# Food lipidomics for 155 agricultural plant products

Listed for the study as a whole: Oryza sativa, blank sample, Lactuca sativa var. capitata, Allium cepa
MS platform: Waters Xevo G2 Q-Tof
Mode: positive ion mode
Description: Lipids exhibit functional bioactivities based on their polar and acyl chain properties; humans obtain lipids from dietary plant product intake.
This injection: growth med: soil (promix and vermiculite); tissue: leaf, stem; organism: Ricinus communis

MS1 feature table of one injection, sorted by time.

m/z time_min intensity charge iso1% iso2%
391.2790 1.33 3.0e2 - - -
199.1703 1.33 3.1e2 - - -
155.9689 1.34 6.3e2 - - -
209.0760 1.36 9.4e2 - - -
155.9741 1.36 4.5e2 - - -
182.9908 1.36 4.5e2 - - -
197.0048 1.37 4.7e2 - - -
532.3322 1.37 3.7e2 - - -
181.1238 1.37 3.0e2 - - -
170.1218 1.37 5.5e2 - - -
169.1341 1.37 3.6e2 - - -
188.9585 1.38 8.7e2 - - -
601.4222 1.38 5.0e2 - - -
181.1212 1.38 4.6e2 - - -
518.3259 1.39 1.2e3 - - -
599.4225 1.39 6.6e2 - - -
144.9836 1.39 4.5e2 - - -
197.0004 1.40 4.9e2 - - -
616.3998 1.41 4.1e2 - - -
599.4068 1.42 1.0e3 1 55 -
301.2087 1.42 4.4e2 - - -
181.1225 1.43 3.5e2 - - -
158.1575 1.43 4.6e2 - - -
313.2356 1.44 1.4e3 - - -
601.4153 1.44 4.3e2 - - -
171.1501 1.44 1.1e3 - - -
165.0666 1.44 1.0e3 - - -
169.1307 1.44 3.2e2 - - -
619.0828 1.44 3.0e2 - - -
166.0625 1.45 3.3e2 - - -
188.9556 1.45 1.1e3 - - -
313.2406 1.46 3.3e2 - - -
599.4093 1.46 9.4e2 - - -
196.9965 1.47 3.6e2 - - -
335.2609 1.47 3.0e2 - - -
170.1286 1.47 9.6e2 - - -
354.2706 1.47 7.8e2 - - -
197.0026 1.47 5.4e2 - - -
190.9584 1.48 1.1e3 - - -
532.3442 1.48 9.1e2 - - -
391.2555 1.48 4.2e2 - - -
497.3119 1.48 6.0e2 1 29 -
199.1668 1.48 3.5e2 - - -
199.1779 1.49 7.6e2 - - -
215.0209 1.49 3.0e2 - - -
227.1965 1.49 2.8e2 - - -
277.2249 1.50 3.8e2 - - -
353.2673 1.50 1.8e3 - - -
171.1482 1.50 7.6e2 - - -
461.2886 1.50 6.7e2 - - -
498.2982 1.50 5.0e2 - - -
533.3481 1.50 4.9e2 - - -
144.9812 1.51 5.4e2 - - -
618.4045 1.51 3.5e2 - - -
221.1546 1.51 6.3e2 - - -
261.2177 1.51 4.2e2 - - -
301.2153 1.51 4.1e2 - - -
601.4360 1.51 3.5e2 - - -
533.3498 1.52 4.2e2 - - -
221.1599 1.52 4.1e2 - - -
584.4290 1.52 3.1e2 - - -
182.9850 1.53 5.2e2 - - -
169.1333 1.53 4.3e2 - - -
497.3143 1.54 3.7e2 - - -
518.3251 1.54 2.9e2 - - -
149.0248 1.54 6.1e2 - - -
188.9567 1.55 9.1e2 - - -
584.4127 1.55 8.0e2 - - -
207.1608 1.55 4.4e2 - - -
227.2047 1.55 2.8e2 - - -
199.1708 1.56 3.4e2 - - -
170.1275 1.57 6.6e2 - - -
147.9321 1.57 1.2e3 - - -
602.4190 1.58 4.2e2 - - -
118.0871 1.58 3.0e2 - - -
279.1615 1.58 3.0e2 - - -
199.1372 1.58 3.4e2 - - -
301.2181 1.59 5.3e2 - - -
181.1256 1.60 4.1e2 - - -
601.4204 1.60 1.1e3 - - -
521.3424 1.60 4.3e2 - - -
199.1683 1.60 4.1e2 - - -
618.4391 1.60 7.4e2 - - -
227.2047 1.60 4.3e2 - - -
144.9834 1.60 3.1e2 - - -
197.0001 1.61 4.9e2 - - -
128.1078 1.61 3.7e2 - - -
301.2118 1.61 4.5e2 - - -
129.0997 1.61 3.8e2 - - -
537.2966 1.61 3.3e2 - - -
171.1516 1.62 8.5e2 - - -
599.4088 1.62 4.5e2 - - -
182.9852 1.62 4.2e2 - - -
181.1223 1.62 3.4e2 - - -
323.2227 1.63 2.9e2 - - -
199.1638 1.63 2.8e2 - - -
188.9585 1.64 8.5e2 - - -
129.1032 1.64 6.3e2 - - -
633.4161 1.64 3.8e2 1 46 -
149.0221 1.65 4.0e2 - - -
284.3333 1.65 3.4e2 - - -
584.4243 1.65 1.2e3 - - -
617.4279 1.65 3.1e2 - - -
763.4230 1.66 3.0e2 - - -
599.3990 1.66 5.7e2 - - -
181.1262 1.66 4.1e2 - - -
149.0254 1.67 4.1e2 - - -
602.4424 1.67 3.1e2 - - -
301.2159 1.68 6.2e2 - - -
938.5526 1.68 3.4e2 - - -
111.0894 1.68 4.4e2 - - -
938.5672 1.68 4.3e2 - - -
301.2248 1.68 3.9e2 - - -
170.1295 1.69 7.3e2 - - -
478.2890 1.69 3.4e2 - - -
241.2033 1.69 3.3e2 - - -
170.1264 1.69 3.5e2 - - -
758.4509 1.70 5.8e2 1 36 -
521.3430 1.70 8.5e2 1 23 -
410.2755 1.70 7.2e2 - - -
302.3086 1.70 6.6e2 - - -
213.1845 1.71 3.2e2 - - -
601.4234 1.71 1.3e3 - - -
939.5519 1.71 4.2e2 - - -
620.4323 1.71 3.5e2 - - -
199.1686 1.72 8.1e2 - - -
391.2663 1.72 4.3e2 - - -
221.1558 1.72 3.1e2 - - -
585.4180 1.72 5.3e2 - - -
633.4167 1.73 4.6e2 - - -
301.2088 1.73 3.2e2 - - -
227.1644 1.73 3.2e2 - - -
938.5502 1.74 6.6e2 - - -
940.5685 1.74 3.0e2 - - -
155.9751 1.74 4.0e2 - - -
302.3024 1.74 3.8e2 - - -
619.4318 1.75 1.7e3 - - -
129.1029 1.75 5.0e2 - - -
538.3490 1.75 6.1e2 - - -
410.2840 1.75 3.0e2 - - -
149.0242 1.75 5.6e2 - - -
326.3758 1.75 4.9e2 - - -
634.4008 1.75 3.1e2 - - -
615.4065 1.76 6.1e2 1 47 -
394.3171 1.76 6.0e2 - - -
633.4051 1.76 3.6e2 - - -
556.4379 1.76 3.1e2 - - -
182.9839 1.76 2.9e2 - - -
620.4259 1.76 4.5e2 - - -
297.2410 1.76 4.0e2 - - -
939.5755 1.76 3.0e2 - - -
279.2289 1.77 4.8e2 - - -
635.4207 1.77 2.9e2 - - -
584.4237 1.78 5.8e2 - - -
603.4166 1.78 4.7e2 1 22 -
111.0937 1.78 3.4e2 - - -
1041.0812 1.78 8.1e2 - - -
144.9826 1.78 5.3e2 - - -
560.3508 1.78 2.8e2 - - -
546.3638 1.79 1.4e3 - - -
188.9570 1.79 9.6e2 - - -
938.5606 1.79 7.4e2 - - -
600.4247 1.79 5.6e2 - - -
199.1693 1.79 3.3e2 - - -
1039.5693 1.79 1.9e3 - - -
545.3545 1.79 1.7e3 - - -
188.9598 1.79 6.7e2 - - -
547.3498 1.79 6.0e2 - - -
599.4089 1.79 3.6e2 - - -
533.3635 1.79 3.4e2 - - -
267.2276 1.79 3.1e2 - - -
512.4113 1.80 3.3e2 - - -
249.2207 1.81 1.2e3 - - -
1386.4288 1.81 3.7e2 - - -
532.3514 1.82 1.0e3 - - -
633.4159 1.82 3.6e2 - - -
620.4114 1.82 5.1e2 - - -
367.2631 1.82 3.4e2 - - -
1044.0751 1.82 3.3e2 - - -
574.3531 1.82 6.9e2 - - -
939.5527 1.82 5.1e2 - - -
1386.7604 1.83 2.8e2 - - -
228.2311 1.83 1.6e3 1 23 -
468.3898 1.83 4.8e2 - - -
602.4255 1.84 8.6e2 - - -
199.1680 1.84 6.1e2 - - -
939.5718 1.84 5.8e2 - - -
171.1333 1.84 4.6e2 - - -
190.9572 1.85 1.0e3 - - -
311.2615 1.85 6.7e2 - - -
585.4211 1.85 4.9e2 - - -
197.0028 1.85 4.3e2 - - -
207.1595 1.85 3.0e2 - - -
424.3556 1.85 5.8e2 - - -
634.4075 1.85 3.2e2 - - -
672.4160 1.86 5.3e2 - - -
149.0249 1.86 4.3e2 - - -
1039.5817 1.86 3.3e2 - - -
740.4559 1.86 5.4e2 - - -
196.9980 1.87 3.1e2 - - -
